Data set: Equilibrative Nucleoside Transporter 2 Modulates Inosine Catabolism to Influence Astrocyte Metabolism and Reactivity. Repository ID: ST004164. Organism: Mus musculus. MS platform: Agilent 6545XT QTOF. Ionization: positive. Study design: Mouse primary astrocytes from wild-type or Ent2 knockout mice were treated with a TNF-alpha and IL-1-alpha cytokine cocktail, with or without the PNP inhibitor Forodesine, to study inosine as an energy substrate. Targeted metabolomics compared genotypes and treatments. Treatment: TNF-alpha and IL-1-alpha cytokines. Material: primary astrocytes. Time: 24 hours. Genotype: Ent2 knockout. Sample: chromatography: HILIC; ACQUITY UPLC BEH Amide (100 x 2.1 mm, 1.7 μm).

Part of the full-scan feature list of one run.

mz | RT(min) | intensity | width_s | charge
81.913 | 0.13 | 2.5e2 | 3 | -
84.996 | 0.21 | 3.1e2 | 3 | -
117.110 | 0.21 | 2.7e2 | 5 | -
124.076 | 0.22 | 4.3e2 | 10 | -
78.956 | 0.26 | 2.5e2 | 5 | -
96.080 | 0.28 | 2.7e2 | 12 | -
141.090 | 0.30 | 2.4e2 | 5 | -
109.064 | 0.31 | 3.3e2 | 3 | -
123.054 | 0.32 | 2.8e2 | 6 | -
288.288 | 0.34 | 2.9e2 | 5 | -
85.065 | 0.34 | 2.5e2 | 3 | -
109.101 | 0.35 | 3.7e2 | 7 | -
181.123 | 0.35 | 2.5e2 | 5 | -
427.376 | 0.37 | 3.9e2 | 29 | -
119.087 | 0.41 | 2.9e2 | 8 | -
393.285 | 0.42 | 4.4e2 | 15 | -
180.978 | 0.43 | 3.2e2 | 3 | -
290.882 | 0.45 | 3.6e2 | 5 | -
118.122 | 0.45 | 3.2e2 | 3 | -
109.100 | 0.47 | 2.9e2 | 3 | -
153.138 | 0.47 | 2.3e2 | 6 | -
117.110 | 0.48 | 3.8e2 | 5 | -
183.102 | 0.49 | 3.5e2 | 15 | -
82.065 | 0.50 | 3.4e2 | 7 | -
74.096 | 0.51 | 4.3e2 | 6 | -
123.055 | 0.52 | 2.8e2 | 2 | -
70.066 | 0.52 | 3.8e2 | 5 | -
91.054 | 0.55 | 3.3e2 | 6 | -
127.074 | 0.57 | 3.4e2 | 7 | -
122.096 | 0.57 | 3.3e2 | 18 | -
266.864 | 0.59 | 4.3e2 | 15 | -
153.138 | 0.60 | 3.3e2 | 8 | -
83.999 | 0.60 | 3.3e2 | 3 | -
153.091 | 0.61 | 2.8e2 | 8 | -
290.882 | 0.62 | 4.3e2 | 6 | -
222.112 | 0.63 | 4.2e2 | 14 | -
123.055 | 0.66 | 3.2e2 | 5 | -
84.996 | 0.67 | 3.6e2 | 22 | -
91.054 | 0.67 | 3.3e2 | 5 | -
288.288 | 0.68 | 3.2e2 | 17 | -
70.065 | 0.72 | 3.5e2 | 10 | -
180.978 | 0.72 | 3.4e2 | 9 | -
74.096 | 0.73 | 3.0e2 | 7 | -
485.428 | 0.73 | 2.7e2 | 4 | -
139.094 | 0.75 | 3.4e2 | 5 | -
139.051 | 0.76 | 2.2e2 | 4 | -
82.065 | 0.77 | 3.1e2 | 8 | -
675.259 | 0.80 | 1.8e3 | 2 | -
752.403 | 0.81 | 7.4e2 | 2 | -
686.356 | 0.82 | 1.3e3 | 2 | -
628.192 | 0.82 | 8.0e2 | 4 | 1
109.101 | 0.82 | 5.0e2 | 4 | -
537.147 | 0.82 | 4.1e2 | 2 | -
399.346 | 0.82 | 3.6e2 | 13 | -
548.299 | 0.82 | 1.7e3 | 2 | 1
485.288 | 0.82 | 1.4e3 | 2 | -
281.050 | 0.82 | 1.3e3 | 3 | -
313.273 | 0.82 | 1.3e3 | 2 | -
445.118 | 0.82 | 1.1e3 | 3 | 1
167.055 | 0.82 | 1.1e3 | 3 | -
207.031 | 0.82 | 1.1e3 | 3 | -
480.156 | 0.82 | 8.6e2 | 3 | -
149.045 | 0.82 | 8.0e2 | 3 | -
389.111 | 0.82 | 6.7e2 | 2 | -
95.086 | 0.82 | 6.4e2 | 22 | -
228.195 | 0.82 | 6.2e2 | 2 | -
355.069 | 0.82 | 6.0e2 | 2 | -
77.038 | 0.82 | 5.8e2 | 9 | -
149.023 | 0.82 | 5.5e2 | 9 | -
226.179 | 0.82 | 5.2e2 | 2 | -
702.212 | 0.82 | 4.0e2 | 2 | -
91.054 | 0.83 | 1.1e3 | 4 | -
292.201 | 0.83 | 6.8e2 | 2 | -
392.253 | 0.83 | 6.4e2 | 2 | -
107.086 | 0.83 | 6.2e2 | 4 | -
489.958 | 0.84 | 7.7e2 | 11 | -
295.117 | 0.84 | 5.8e2 | 2 | -
397.200 | 0.84 | 4.3e2 | 3 | -
487.961 | 0.85 | 1.6e3 | 9 | -
719.928 | 0.85 | 9.7e2 | 7 | -
251.999 | 0.85 | 9.2e2 | 12 | -
604.944 | 0.85 | 8.9e2 | 7 | -
955.890 | 0.85 | 7.1e2 | 8 | -
372.976 | 0.85 | 6.7e2 | 7 | -
253.996 | 0.85 | 6.5e2 | 7 | -
840.905 | 0.85 | 6.2e2 | 8 | -
1076.866 | 0.85 | 5.4e2 | 7 | -
532.382 | 0.85 | 4.4e2 | 2 | -
842.902 | 0.85 | 3.9e2 | 4 | -
468.389 | 0.85 | 3.4e2 | 2 | -
444.331 | 0.85 | 2.9e2 | 2 | -
485.964 | 0.86 | 1.1e3 | 8 | -
957.888 | 0.86 | 8.7e2 | 7 | -
387.192 | 0.86 | 7.3e2 | 3 | -
806.581 | 0.86 | 4.3e2 | 2 | -
1191.851 | 0.86 | 3.6e2 | 4 | -
723.923 | 0.87 | 1.6e3 | 8 | -
1074.870 | 0.87 | 7.5e2 | 6 | -
748.539 | 0.87 | 6.6e2 | 3 | -
838.907 | 0.87 | 7.4e2 | 7 | -
725.920 | 0.87 | 6.5e2 | 7 | -
690.497 | 0.88 | 1.1e3 | 4 | 1
1072.871 | 0.88 | 5.5e2 | 7 | -
219.187 | 0.88 | 4.8e2 | 2 | -
1078.864 | 0.88 | 3.0e2 | 4 | -
1193.849 | 0.88 | 2.7e2 | 4 | -
632.456 | 0.90 | 1.4e3 | 3 | 1
122.097 | 0.90 | 3.0e2 | 6 | -
606.940 | 0.91 | 5.7e2 | 7 | -
959.884 | 0.91 | 5.4e2 | 6 | -
602.946 | 0.92 | 5.5e2 | 10 | -
463.285 | 0.92 | 1.7e3 | 2 | -
812.501 | 0.92 | 1.7e3 | 2 | 2
616.384 | 0.92 | 1.6e3 | 2 | 3
599.377 | 0.92 | 1.6e3 | 2 | 2
591.705 | 0.92 | 1.6e3 | 2 | 3
601.708 | 0.92 | 1.6e3 | 2 | 3
621.390 | 0.92 | 1.6e3 | 2 | -
472.310 | 0.92 | 1.5e3 | 2 | -
444.951 | 0.92 | 1.5e3 | 2 | -
513.803 | 0.92 | 1.5e3 | 2 | 2
436.774 | 0.92 | 1.4e3 | 2 | 2
872.539 | 0.92 | 1.4e3 | 2 | -
403.739 | 0.92 | 1.3e3 | 2 | 2
572.359 | 0.92 | 1.3e3 | 2 | 3
577.867 | 0.92 | 1.3e3 | 2 | 2
587.032 | 0.92 | 1.2e3 | 2 | 3
516.336 | 0.92 | 1.2e3 | 2 | -
340.232 | 0.92 | 1.2e3 | 1 | -
59.049 | 0.92 | 1.2e3 | 8 | -
834.514 | 0.92 | 1.1e3 | 2 | 2
535.817 | 0.92 | 1.1e3 | 2 | 2
468.627 | 0.92 | 1.1e3 | 2 | 3
453.952 | 0.92 | 1.1e3 | 2 | 3
650.397 | 0.92 | 1.0e3 | 2 | -
569.313 | 0.92 | 1.0e3 | 2 | -
631.059 | 0.92 | 1.0e3 | 2 | 3
792.964 | 0.92 | 9.6e2 | 2 | 2
916.565 | 0.92 | 9.4e2 | 2 | -
770.953 | 0.92 | 9.3e2 | 2 | 2
245.136 | 0.92 | 9.3e2 | 2 | -
577.698 | 0.92 | 9.3e2 | 2 | -
177.112 | 0.92 | 9.3e2 | 3 | -
628.382 | 0.92 | 9.2e2 | 2 | -
557.830 | 0.92 | 9.0e2 | 2 | -
606.714 | 0.92 | 9.0e2 | 2 | -
103.075 | 0.92 | 8.7e2 | 1 | -
362.222 | 0.92 | 8.7e2 | 2 | -
460.793 | 0.92 | 8.3e2 | 2 | -
458.787 | 0.92 | 8.1e2 | 2 | -
504.656 | 0.92 | 8.0e2 | 2 | -
348.722 | 0.92 | 7.8e2 | 2 | -
557.683 | 0.92 | 7.6e2 | 2 | -
543.006 | 0.92 | 7.6e2 | 2 | 3
660.745 | 0.92 | 7.5e2 | 2 | -
373.213 | 0.92 | 7.4e2 | 2 | -
789.443 | 0.92 | 6.9e2 | 2 | -
540.330 | 0.92 | 6.7e2 | 2 | -
430.276 | 0.92 | 6.3e2 | 2 | -
561.844 | 0.92 | 6.3e2 | 2 | -
675.087 | 0.92 | 6.2e2 | 2 | 3
251.185 | 0.92 | 5.8e2 | 3 | -
690.095 | 0.92 | 5.5e2 | 2 | -
672.409 | 0.92 | 5.4e2 | 2 | -
498.312 | 0.92 | 5.3e2 | 2 | -
583.858 | 0.92 | 5.0e2 | 2 | -
528.333 | 0.92 | 5.0e2 | 2 | -
672.875 | 0.92 | 4.2e2 | 2 | -
137.013 | 0.93 | 1.7e3 | 17 | -
425.752 | 0.93 | 1.7e3 | 2 | 2
528.809 | 0.93 | 1.7e3 | 2 | 2
490.630 | 0.93 | 1.5e3 | 2 | 3
475.954 | 0.93 | 1.5e3 | 2 | -
748.939 | 0.93 | 1.2e3 | 2 | 2
657.365 | 0.93 | 1.2e3 | 2 | -
506.796 | 0.93 | 1.2e3 | 2 | 2
437.235 | 0.93 | 1.1e3 | 2 | -
393.209 | 0.93 | 1.1e3 | 2 | -
461.280 | 0.93 | 1.1e3 | 2 | -
701.391 | 0.93 | 1.1e3 | 2 | -
519.980 | 0.93 | 1.1e3 | 2 | -
645.735 | 0.93 | 1.1e3 | 2 | -
534.656 | 0.93 | 1.1e3 | 2 | 3
405.245 | 0.93 | 1.0e3 | 2 | -
101.008 | 0.93 | 9.6e2 | 4 | -
613.339 | 0.93 | 9.4e2 | 2 | -
525.287 | 0.93 | 9.1e2 | 2 | -
505.639 | 0.93 | 8.8e2 | 2 | -
481.261 | 0.93 | 8.8e2 | 2 | -
483.638 | 0.93 | 8.0e2 | 2 | -
549.665 | 0.93 | 8.0e2 | 2 | -
745.415 | 0.93 | 7.2e2 | 2 | -
484.783 | 0.93 | 7.0e2 | 2 | 2
584.357 | 0.93 | 6.9e2 | 2 | -
446.603 | 0.93 | 6.8e2 | 2 | -
558.343 | 0.93 | 6.2e2 | 2 | -
480.800 | 0.93 | 5.7e2 | 2 | -
495.805 | 0.93 | 5.3e2 | 2 | 2
439.277 | 0.93 | 5.2e2 | 2 | -
520.649 | 0.93 | 4.9e2 | 2 | -
